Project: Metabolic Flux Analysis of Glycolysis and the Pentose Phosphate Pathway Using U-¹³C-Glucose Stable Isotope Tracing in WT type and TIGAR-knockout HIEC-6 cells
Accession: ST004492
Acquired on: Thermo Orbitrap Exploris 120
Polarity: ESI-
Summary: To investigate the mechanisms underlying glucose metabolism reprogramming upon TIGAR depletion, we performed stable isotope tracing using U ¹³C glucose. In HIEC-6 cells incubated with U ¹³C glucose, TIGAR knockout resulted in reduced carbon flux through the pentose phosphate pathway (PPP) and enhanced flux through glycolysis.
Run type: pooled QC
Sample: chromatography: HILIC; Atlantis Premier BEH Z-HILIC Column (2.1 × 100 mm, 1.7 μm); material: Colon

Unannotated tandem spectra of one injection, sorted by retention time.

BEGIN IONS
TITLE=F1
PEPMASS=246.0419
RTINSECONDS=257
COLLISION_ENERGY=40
62.9910 421
63.9626 56
76.9700 45
77.9781 26
79.9571 34
100.0406 221
149.0159 29
164.0388 999
164.0737 21
201.0712 273
202.0788 657
203.0506 32
203.0868 665
END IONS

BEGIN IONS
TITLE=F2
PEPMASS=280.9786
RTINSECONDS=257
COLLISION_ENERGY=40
59.0141 111
73.9896 30
116.9727 346
123.8473 27
183.9923 29
201.0720 427
202.0788 933
203.0869 999
254.3197 36
END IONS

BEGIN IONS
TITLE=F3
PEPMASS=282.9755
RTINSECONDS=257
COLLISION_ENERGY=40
52.9590 31
59.0139 424
78.9591 84
118.9698 156
200.9547 75
201.0255 363
201.0715 416
202.0788 985
203.0869 999
END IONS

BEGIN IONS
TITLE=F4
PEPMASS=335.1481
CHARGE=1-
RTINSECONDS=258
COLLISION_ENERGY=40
89.0247 70
201.0718 369
202.0788 920
203.0869 999
209.1549 267
220.2325 32
253.1456 49
291.1555 29
END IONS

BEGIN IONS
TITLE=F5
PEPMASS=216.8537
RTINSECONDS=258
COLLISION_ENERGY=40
59.0139 999
116.9288 151
135.0304 36
174.9924 286
199.8515 185
201.0716 279
202.0788 908
203.0869 908
216.8539 142
END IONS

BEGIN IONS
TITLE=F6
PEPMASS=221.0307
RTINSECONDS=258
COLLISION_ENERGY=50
59.0140 46
154.9478 47
178.9838 526
196.9953 72
201.0716 371
202.0577 22
202.0788 999
203.0868 969
221.0306 212
END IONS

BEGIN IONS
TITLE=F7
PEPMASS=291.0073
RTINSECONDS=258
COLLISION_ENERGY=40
59.0138 229
127.0016 129
141.0169 73
201.0716 386
202.0788 999
203.0870 949
END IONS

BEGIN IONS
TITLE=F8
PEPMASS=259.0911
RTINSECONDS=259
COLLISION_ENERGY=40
74.0247 543
118.0510 926
201.0713 395
202.0788 917
203.0870 999
259.0918 125
END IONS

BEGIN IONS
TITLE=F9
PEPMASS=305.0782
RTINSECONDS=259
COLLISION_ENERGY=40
59.0138 999
141.0170 645
201.0714 45
202.0788 117
203.0869 105
END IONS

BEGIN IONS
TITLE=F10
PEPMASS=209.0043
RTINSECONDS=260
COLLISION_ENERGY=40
59.0141 102
97.0371 38
127.0025 60
161.9349 30
176.9600 35
201.0716 476
202.0788 997
203.0872 999
END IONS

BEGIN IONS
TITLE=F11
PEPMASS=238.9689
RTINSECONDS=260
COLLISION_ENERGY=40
59.0139 568
71.9552 39
74.9911 69
91.0222 63
115.9211 86
201.0713 473
202.0570 46
202.0788 958
203.0869 999
223.0285 692
END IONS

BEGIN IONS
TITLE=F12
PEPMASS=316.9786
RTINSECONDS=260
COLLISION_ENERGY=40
59.0139 645
72.9454 29
88.9769 34
122.0029 37
141.0167 63
201.0710 351
202.0788 999
203.0873 908
234.9758 190
END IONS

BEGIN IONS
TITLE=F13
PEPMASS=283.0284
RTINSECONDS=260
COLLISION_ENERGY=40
59.0139 406
78.9594 56
118.9694 72
186.7955 30
200.9550 49
201.0252 350
201.0718 421
202.0788 950
203.0867 999
END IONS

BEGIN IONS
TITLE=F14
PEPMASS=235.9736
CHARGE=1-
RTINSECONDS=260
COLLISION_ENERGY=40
59.0138 999
60.0170 82
79.9574 44
89.9785 23
116.9290 12
133.9682 49
177.9578 39
192.9860 18
201.0710 96
202.0788 233
203.0869 247
209.9493 11
END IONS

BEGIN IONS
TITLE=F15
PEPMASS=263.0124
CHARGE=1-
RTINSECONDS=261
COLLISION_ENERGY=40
59.0139 236
141.0176 82
201.0712 417
201.8902 30
202.0788 999
203.0868 921
END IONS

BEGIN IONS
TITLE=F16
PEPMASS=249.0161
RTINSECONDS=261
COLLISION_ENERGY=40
61.9884 999
62.9911 42
100.0408 21
164.0395 70
201.0713 254
202.0788 599
203.0869 599
END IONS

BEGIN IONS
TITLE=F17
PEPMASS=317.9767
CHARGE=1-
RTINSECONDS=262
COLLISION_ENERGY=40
59.0138 912
141.0173 39
143.1474 22
176.9607 42
191.9837 95
201.0713 322
202.0788 987
202.9781 24
203.0869 999
235.9737 370
END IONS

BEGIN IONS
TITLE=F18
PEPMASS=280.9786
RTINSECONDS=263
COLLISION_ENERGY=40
59.0140 30
116.9729 150
201.0716 379
202.0788 939
203.0319 25
203.0871 999
END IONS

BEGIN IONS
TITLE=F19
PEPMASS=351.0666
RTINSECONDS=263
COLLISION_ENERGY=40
62.9912 90
63.9623 21
72.9933 44
75.8832 22
100.0407 51
123.0643 21
164.0389 303
195.1407 22
201.0716 367
202.0788 943
202.1029 47
202.9770 24
203.0869 999
351.0660 34
END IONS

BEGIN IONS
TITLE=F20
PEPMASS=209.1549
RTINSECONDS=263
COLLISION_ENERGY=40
59.0141 70
127.0013 34
131.0374 20
201.0716 372
202.0788 922
202.9796 22
203.0872 999
209.1549 248
END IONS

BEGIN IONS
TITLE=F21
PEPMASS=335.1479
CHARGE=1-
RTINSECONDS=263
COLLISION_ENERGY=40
73.9517 20
159.9438 18
201.0260 25
201.0714 391
202.0788 999
202.9782 39
203.0865 926
209.1549 438
219.0814 23
253.1447 75
285.0203 24
335.1444 28
END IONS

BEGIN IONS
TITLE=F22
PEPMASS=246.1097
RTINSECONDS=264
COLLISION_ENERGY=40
59.0137 11
62.9908 374
63.9623 30
70.0293 13
72.0090 11
74.0247 36
76.9700 34
77.9778 23
79.9571 26
100.0401 201
140.0824 13
149.0150 21
164.0382 999
201.0710 88
202.0788 218
203.0863 197
246.1094 13
END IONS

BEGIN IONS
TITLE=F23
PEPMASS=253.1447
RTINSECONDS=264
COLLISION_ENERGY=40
55.9764 33
89.0246 35
201.0716 437
202.0562 22
202.0788 999
203.0869 999
209.1553 227
END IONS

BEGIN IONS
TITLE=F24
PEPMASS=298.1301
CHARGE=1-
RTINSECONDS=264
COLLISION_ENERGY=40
138.8480 29
201.0709 375
202.0788 964
203.0869 999
254.1420 29
298.1303 179
END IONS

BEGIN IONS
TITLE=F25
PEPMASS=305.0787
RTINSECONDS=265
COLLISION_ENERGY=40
59.0139 999
74.0248 11
118.0509 29
141.0171 546
164.0393 17
201.0712 59
202.0788 129
203.0872 138
END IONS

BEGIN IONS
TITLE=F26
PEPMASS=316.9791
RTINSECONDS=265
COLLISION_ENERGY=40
58.8994 25
59.0138 480
131.9726 32
159.9900 25
190.9860 38
201.0714 391
202.0788 942
202.9781 31
203.0870 999
234.9769 108
END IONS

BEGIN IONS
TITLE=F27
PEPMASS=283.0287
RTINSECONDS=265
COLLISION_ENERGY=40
59.0139 323
78.9593 71
88.9724 25
200.9556 42
201.0256 231
201.0715 380
202.0574 17
202.0788 981
203.0870 999
262.7203 27
END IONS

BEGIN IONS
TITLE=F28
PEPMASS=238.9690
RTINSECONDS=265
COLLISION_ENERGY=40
59.0139 575
74.9910 53
75.9647 28
91.0221 60
115.9209 64
116.9297 28
118.9274 25
135.9658 52
179.9547 34
195.1399 33
201.0715 435
202.0788 999
203.0870 948
223.0284 700
223.0536 54
END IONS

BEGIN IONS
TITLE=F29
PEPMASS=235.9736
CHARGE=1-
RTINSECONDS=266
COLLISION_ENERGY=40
59.0139 999
60.0173 85
79.9573 59
89.9783 27
116.9288 146
133.9680 51
177.9578 32
192.9839 26
201.0712 98
202.0788 223
203.0868 231
END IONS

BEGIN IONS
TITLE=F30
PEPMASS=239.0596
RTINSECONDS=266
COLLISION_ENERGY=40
59.0139 576
74.9909 66
91.0226 60
106.0868 26
115.9214 74
116.9286 46
118.9266 33
128.0090 26
149.0100 55
201.0717 403
202.0788 885
203.0320 32
203.0872 999
223.0286 811
END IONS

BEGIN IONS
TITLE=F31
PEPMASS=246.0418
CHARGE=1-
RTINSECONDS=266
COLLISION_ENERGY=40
62.9911 221
81.8785 30
100.0406 111
164.0384 512
201.0709 469
202.0788 999
203.0868 929
END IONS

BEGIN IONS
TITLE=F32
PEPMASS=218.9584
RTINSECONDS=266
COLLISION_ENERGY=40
59.0140 89
115.9556 77
129.0437 31
159.9455 116
162.9169 41
174.0345 26
174.9694 69
201.0717 413
201.8538 27
202.0788 979
202.9795 25
203.0515 29
203.0870 999
END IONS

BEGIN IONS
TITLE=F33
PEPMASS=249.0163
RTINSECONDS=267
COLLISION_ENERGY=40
52.9337 22
61.9884 838
62.9911 49
90.8994 25
164.0387 68
201.0717 399
202.0788 889
203.0318 25
203.0872 999
END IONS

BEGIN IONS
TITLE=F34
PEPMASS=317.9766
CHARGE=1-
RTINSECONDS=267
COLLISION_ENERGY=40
59.0138 456
93.0253 25
176.9615 36
191.9843 48
201.0719 359
202.0788 884
203.0520 29
203.0868 999
218.7906 28
235.9739 189
END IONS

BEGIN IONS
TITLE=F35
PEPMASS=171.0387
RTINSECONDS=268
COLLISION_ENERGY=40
74.0248 999
171.0391 18
END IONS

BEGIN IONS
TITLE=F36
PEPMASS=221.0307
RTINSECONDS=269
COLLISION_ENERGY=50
55.0429 25
59.0141 35
59.0267 25
140.9950 32
154.9466 32
178.9839 234
196.9946 33
201.0716 450
202.0788 999
203.0512 35
203.0869 900
212.0048 28
221.0308 93
END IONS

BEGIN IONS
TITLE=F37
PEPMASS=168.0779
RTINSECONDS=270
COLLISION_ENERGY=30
151.0516 427
168.0784 999
END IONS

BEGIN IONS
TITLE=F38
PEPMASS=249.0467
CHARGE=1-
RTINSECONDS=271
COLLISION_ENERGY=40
61.9887 37
74.0481 27
80.9172 45
128.0354 35
150.0175 102
167.0437 986
201.0710 458
201.9554 27
202.0788 999
202.1028 52
203.0867 982
205.1591 49
END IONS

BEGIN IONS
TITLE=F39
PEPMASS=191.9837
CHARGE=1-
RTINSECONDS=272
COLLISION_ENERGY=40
56.4162 50
59.0139 999
115.6076 62
132.9706 137
160.6494 57
END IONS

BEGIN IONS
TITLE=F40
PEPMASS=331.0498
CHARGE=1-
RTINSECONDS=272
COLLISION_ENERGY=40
63.9262 30
127.0519 39
150.0175 100
167.0439 905
186.9691 64
201.0710 432
202.0788 999
203.0870 996
219.8067 35
249.0466 303
313.9944 57
END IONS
